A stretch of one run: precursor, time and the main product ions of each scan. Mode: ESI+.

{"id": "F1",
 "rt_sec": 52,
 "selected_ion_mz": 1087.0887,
 "peakList": {"120.0804": 4, "166.0865": 27, "167.0879": 7, "451.8566": 4, "580.0895": 4, "922.0110": 100, "922.1790": 4, "923.0134": 24, "924.0104": 11, "926.0162": 5}}

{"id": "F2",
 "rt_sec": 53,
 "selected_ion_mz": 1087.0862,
 "peakList": {"120.0808": 5, "166.0872": 12, "307.0447": 4, "334.2235": 4, "348.1728": 4, "725.3891": 4, "921.8104": 4, "922.0107": 100, "923.0143": 28, "923.1508": 5, "924.0081": 10}}

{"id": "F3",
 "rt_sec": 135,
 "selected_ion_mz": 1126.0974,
 "peakList": {"112.0891": 10, "157.1358": 10, "159.7984": 12, "188.0702": 60, "203.0493": 15, "203.0814": 13, "203.1012": 10, "204.0555": 14, "205.0968": 100, "206.0911": 18, "207.1441": 12, "288.1985": 10, "581.2248": 11, "628.2889": 13, "866.6861": 10, "922.0017": 28, "923.4290": 10, "943.9844": 19}}

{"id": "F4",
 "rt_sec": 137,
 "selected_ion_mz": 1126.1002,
 "peakList": {"105.9215": 15, "146.0585": 22, "163.9438": 16, "171.1145": 11, "188.0675": 45, "188.1009": 17, "203.0517": 27, "205.0581": 13, "205.0961": 100, "206.1022": 21, "227.0748": 12, "284.0896": 13, "385.2397": 11, "399.1481": 12, "620.1987": 12, "922.0012": 21, "944.0020": 19, "945.0040": 13}}

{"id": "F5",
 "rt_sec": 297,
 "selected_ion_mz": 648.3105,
 "peakList": {"86.0992": 19, "123.1196": 17, "131.0655": 16, "144.0748": 16, "166.0942": 17, "167.1203": 16, "176.1040": 16, "183.1470": 18, "227.1046": 18, "244.0884": 15, "301.1585": 15, "340.1739": 16, "348.1878": 21, "356.1938": 20, "551.2545": 37, "562.2266": 16, "620.8122": 16, "648.3130": 100}}

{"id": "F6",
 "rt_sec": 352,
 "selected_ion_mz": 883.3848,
 "peakList": {"105.0150": 11, "113.0700": 11, "131.0018": 11, "174.9636": 12, "190.9974": 12, "296.9166": 18, "316.1049": 12, "357.1925": 12, "390.2068": 13, "452.2964": 13, "453.1886": 100, "454.1889": 89, "455.1965": 15, "537.6926": 11, "569.1156": 13, "638.8220": 11, "682.0414": 10, "729.0512": 12}}

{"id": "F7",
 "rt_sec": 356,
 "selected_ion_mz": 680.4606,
 "peakList": {"176.0618": 31, "244.1722": 34, "312.2078": 28, "351.7430": 33, "366.0533": 35, "375.9396": 30, "407.2771": 30, "418.8947": 28, "443.7713": 40, "476.2729": 31, "477.3582": 38, "518.0988": 31, "529.1434": 30, "532.2667": 32, "589.0051": 30, "602.2743": 37, "678.8260": 27, "680.4621": 100}}

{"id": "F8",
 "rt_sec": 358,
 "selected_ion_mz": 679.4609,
 "peakList": {"128.9870": 12, "132.0073": 10, "142.9557": 10, "146.0815": 10, "149.0275": 10, "159.0582": 10, "201.1176": 12, "229.1556": 9, "336.1349": 10, "344.9870": 15, "413.2589": 11, "419.1313": 9, "486.1903": 10, "494.0814": 11, "516.5170": 12, "524.3946": 14, "540.8693": 10, "679.4601": 100}}

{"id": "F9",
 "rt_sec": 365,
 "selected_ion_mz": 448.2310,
 "peakList": {"53.0623": 11, "102.9351": 9, "105.0710": 9, "113.9593": 9, "131.0039": 10, "133.0650": 100, "138.0916": 9, "148.0894": 10, "185.0900": 9, "193.0822": 9, "206.0067": 10, "214.9642": 9, "257.0230": 13, "299.2499": 9, "317.1196": 11, "344.1521": 10, "354.1514": 10, "446.2408": 13}}

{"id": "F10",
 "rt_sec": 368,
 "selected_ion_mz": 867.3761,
 "peakList": {"437.1937": 12, "453.1667": 100, "454.1698": 41, "455.1679": 9, "456.1680": 8}}

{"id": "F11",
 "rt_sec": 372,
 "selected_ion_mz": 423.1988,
 "peakList": {"87.0445": 12, "116.0660": 14, "119.0815": 11, "131.0065": 22, "146.8586": 11, "152.1009": 12, "174.9244": 11, "183.0972": 12, "186.9559": 12, "190.9592": 14, "201.0697": 15, "213.0484": 13, "215.1310": 15, "224.9829": 15, "255.0611": 14, "402.2044": 12, "412.4067": 14, "423.2014": 100}}

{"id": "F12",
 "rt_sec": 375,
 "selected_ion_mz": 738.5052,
 "peakList": {"86.0955": 29, "117.9970": 31, "151.0165": 30, "177.1369": 28, "294.0255": 30, "370.9186": 29, "384.1280": 28, "437.1931": 42, "438.2011": 55, "526.5126": 35, "558.9082": 29, "572.2780": 28, "600.3438": 30, "627.0636": 28, "661.2176": 31, "692.3068": 34, "736.3851": 32, "738.5026": 100}}

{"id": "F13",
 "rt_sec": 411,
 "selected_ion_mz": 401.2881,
 "peakList": {"95.0606": 21, "147.0849": 12, "151.0239": 10, "158.9928": 13, "171.1274": 11, "189.0107": 13, "196.1750": 10, "203.0107": 15, "234.8843": 12, "236.9209": 18, "256.0459": 10, "296.2969": 10, "309.9569": 10, "322.3382": 10, "336.0616": 12, "346.1987": 12, "348.8559": 11, "401.2885": 100}}

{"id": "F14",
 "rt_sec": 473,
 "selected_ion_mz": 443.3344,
 "peakList": {"97.1008": 10, "134.1007": 11, "134.9977": 10, "225.0452": 11, "232.2200": 10, "235.0184": 13, "268.1558": 11, "283.2653": 12, "284.2670": 12, "300.3071": 12, "318.9174": 12, "340.3188": 18, "340.3674": 19, "341.3181": 20, "342.3286": 11, "429.2724": 11, "440.4200": 10, "443.3321": 100}}

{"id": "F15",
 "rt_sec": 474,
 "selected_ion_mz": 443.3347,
 "peakList": {"79.0503": 14, "135.0000": 11, "147.1138": 11, "157.0835": 14, "164.0303": 11, "206.9668": 12, "209.1242": 13, "240.1292": 15, "283.2579": 20, "307.3027": 12, "341.3224": 26, "369.1024": 12, "375.1537": 12, "399.2153": 11, "403.1652": 11, "409.2029": 12, "429.2971": 14, "443.3345": 100}}

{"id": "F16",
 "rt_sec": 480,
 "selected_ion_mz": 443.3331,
 "peakList": {"85.0657": 17, "96.0809": 15, "109.1039": 14, "125.0928": 10, "172.0310": 10, "183.0594": 14, "193.0469": 9, "213.0017": 10, "225.0244": 16, "225.0930": 12, "276.8320": 11, "284.0995": 11, "302.8445": 10, "328.1605": 9, "341.3299": 9, "386.3680": 9, "410.3218": 9, "443.3351": 100}}

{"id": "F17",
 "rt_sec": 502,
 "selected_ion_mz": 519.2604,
 "peakList": {"95.0858": 14, "162.0478": 9, "175.0319": 9, "176.0670": 11, "251.0445": 24, "252.0535": 10, "266.1444": 9, "307.1040": 12, "308.1102": 9, "343.2127": 10, "363.1679": 26, "371.1599": 9, "377.2396": 12, "461.3206": 10, "516.1638": 9, "516.3626": 14, "516.9500": 10, "519.2559": 100}}

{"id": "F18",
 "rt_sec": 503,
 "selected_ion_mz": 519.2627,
 "peakList": {"153.9845": 9, "154.0831": 13, "159.0579": 8, "164.9251": 8, "202.1105": 8, "249.1331": 8, "251.0508": 8, "307.1119": 12, "363.1721": 10, "364.1693": 12, "365.1714": 11, "386.3911": 10, "419.2202": 9, "443.3149": 11, "473.2365": 12, "516.3625": 9, "517.2800": 8, "519.2590": 100}}

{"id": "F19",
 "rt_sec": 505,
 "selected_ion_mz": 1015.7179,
 "peakList": {"290.9660": 6, "322.2384": 6, "344.9941": 6, "351.2513": 6, "353.2657": 7, "353.3445": 6, "497.2721": 6, "685.3059": 9, "685.4339": 100, "685.5251": 8, "686.3063": 6, "686.4388": 40, "686.5214": 7, "686.8760": 6, "687.4393": 28, "688.3954": 7, "703.4724": 6, "715.4974": 7}}

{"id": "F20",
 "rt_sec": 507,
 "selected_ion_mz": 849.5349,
 "peakList": {"153.0707": 10, "188.0963": 8, "229.1615": 8, "350.2610": 9, "394.3647": 8, "394.8899": 9, "399.7757": 8, "432.2804": 9, "445.1001": 9, "449.8688": 8, "487.8526": 8, "497.2809": 8, "519.2590": 100, "519.3476": 9, "520.2626": 29, "564.5059": 10, "644.6891": 9, "808.0087": 9}}

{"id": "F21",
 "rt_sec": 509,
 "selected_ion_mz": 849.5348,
 "peakList": {"185.1498": 11, "203.1268": 12, "305.7957": 11, "353.2719": 19, "353.3071": 12, "359.4052": 14, "461.1501": 11, "491.0630": 12, "517.9768": 11, "519.2611": 100, "519.3237": 11, "519.4483": 14, "520.2585": 17, "521.2545": 19, "547.4629": 11, "689.3708": 13, "845.0929": 13, "847.5566": 13}}

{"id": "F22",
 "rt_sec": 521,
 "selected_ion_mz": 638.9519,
 "peakList": {"58.0818": 13, "83.0499": 13, "175.1318": 12, "186.1247": 14, "237.1013": 15, "282.9277": 12, "329.0396": 14, "336.1635": 13, "337.1592": 12, "525.1709": 27, "581.2410": 52, "581.3685": 14, "581.5267": 14, "582.2441": 22, "583.2560": 16, "594.1060": 12, "637.3022": 100, "637.3932": 16}}

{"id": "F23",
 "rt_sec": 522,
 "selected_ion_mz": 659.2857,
 "peakList": {"126.0907": 11, "159.0653": 10, "179.1028": 11, "184.8873": 11, "262.0736": 10, "346.9682": 10, "395.6719": 10, "396.1782": 10, "398.2305": 11, "439.2044": 40, "455.0015": 10, "477.5620": 13, "495.2654": 67, "551.3257": 26, "558.4522": 10, "607.3929": 40, "614.2017": 10, "659.2861": 100}}

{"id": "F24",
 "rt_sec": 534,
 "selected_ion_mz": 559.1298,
 "peakList": {"133.0827": 8, "190.9011": 9, "297.0980": 10, "329.2055": 10, "355.0615": 10, "358.0707": 10, "364.0706": 8, "387.2278": 9, "413.2664": 10, "437.1834": 10, "451.0034": 12, "464.4984": 10, "495.2390": 8, "517.2574": 9, "519.2622": 9, "528.1606": 8, "556.4905": 8, "559.1271": 100}}

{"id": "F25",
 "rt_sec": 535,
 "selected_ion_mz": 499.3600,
 "peakList": {"121.1313": 9, "158.9651": 9, "176.0643": 8, "216.1327": 8, "233.1932": 8, "252.8777": 5, "270.2397": 5, "357.1471": 5, "365.2814": 7, "403.2088": 8, "416.7206": 6, "441.2703": 6, "457.2560": 6, "459.2689": 5, "463.0769": 5, "479.1969": 5, "497.3290": 9, "499.3591": 100}}

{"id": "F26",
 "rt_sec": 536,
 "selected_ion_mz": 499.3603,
 "peakList": {"81.0708": 12, "93.0651": 8, "176.0749": 8, "184.8898": 9, "185.8942": 7, "284.2735": 8, "313.1709": 7, "328.3799": 7, "329.1693": 7, "370.3483": 8, "397.3029": 9, "404.7072": 7, "409.2871": 8, "443.2687": 8, "491.7941": 10, "496.3542": 9, "497.2896": 8, "499.3583": 100}}

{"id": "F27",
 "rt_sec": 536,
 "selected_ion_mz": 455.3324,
 "peakList": {"176.0749": 10, "210.0842": 10, "211.0910": 7, "225.9944": 7, "233.1143": 6, "245.2107": 8, "258.8558": 7, "274.9562": 10, "302.0560": 7, "302.1424": 10, "368.3883": 7, "383.8513": 9, "413.2501": 9, "419.1224": 7, "437.2207": 9, "438.1065": 10, "453.2859": 9, "455.3356": 100}}

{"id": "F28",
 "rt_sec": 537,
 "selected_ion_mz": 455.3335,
 "peakList": {"118.0899": 5, "137.1310": 6, "160.0373": 5, "199.0899": 5, "228.2384": 5, "274.1593": 6, "297.1598": 4, "319.1487": 4, "321.1508": 5, "329.1948": 4, "354.2268": 5, "363.1685": 4, "368.3009": 4, "405.3276": 6, "421.2131": 4, "452.1315": 5, "453.3243": 4, "455.3340": 100}}

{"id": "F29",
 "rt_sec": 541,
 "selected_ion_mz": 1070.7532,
 "peakList": {"220.1674": 13, "221.1736": 64, "250.1785": 56, "266.1722": 18, "294.1629": 13, "359.0883": 14, "362.3060": 29, "406.3262": 20, "407.3476": 23, "408.3073": 47, "411.3077": 76, "412.3092": 15, "413.2600": 13, "461.2479": 14, "656.7626": 14, "685.4360": 100, "686.4394": 39, "687.4451": 40}}

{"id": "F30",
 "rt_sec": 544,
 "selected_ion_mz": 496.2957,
 "peakList": {"80.9475": 9, "125.0173": 7, "140.0752": 10, "165.1116": 11, "194.0204": 7, "202.1026": 8, "210.0816": 11, "238.2201": 10, "254.2361": 8, "321.9138": 9, "322.9311": 9, "329.1264": 9, "350.1829": 7, "381.2468": 9, "453.7691": 9, "488.1381": 9, "494.5480": 9, "496.2959": 100}}

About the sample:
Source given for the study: Homo sapiens
MS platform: maXis
Preparation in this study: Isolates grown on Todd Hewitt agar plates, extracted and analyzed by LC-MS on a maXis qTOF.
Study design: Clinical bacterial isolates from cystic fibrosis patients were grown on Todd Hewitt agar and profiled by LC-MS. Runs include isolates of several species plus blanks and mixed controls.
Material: clinical isolate from cystic fibrosis patient
Medium: Todd Hewitt agar
Project: CF Strains Todd Hewitt Agar
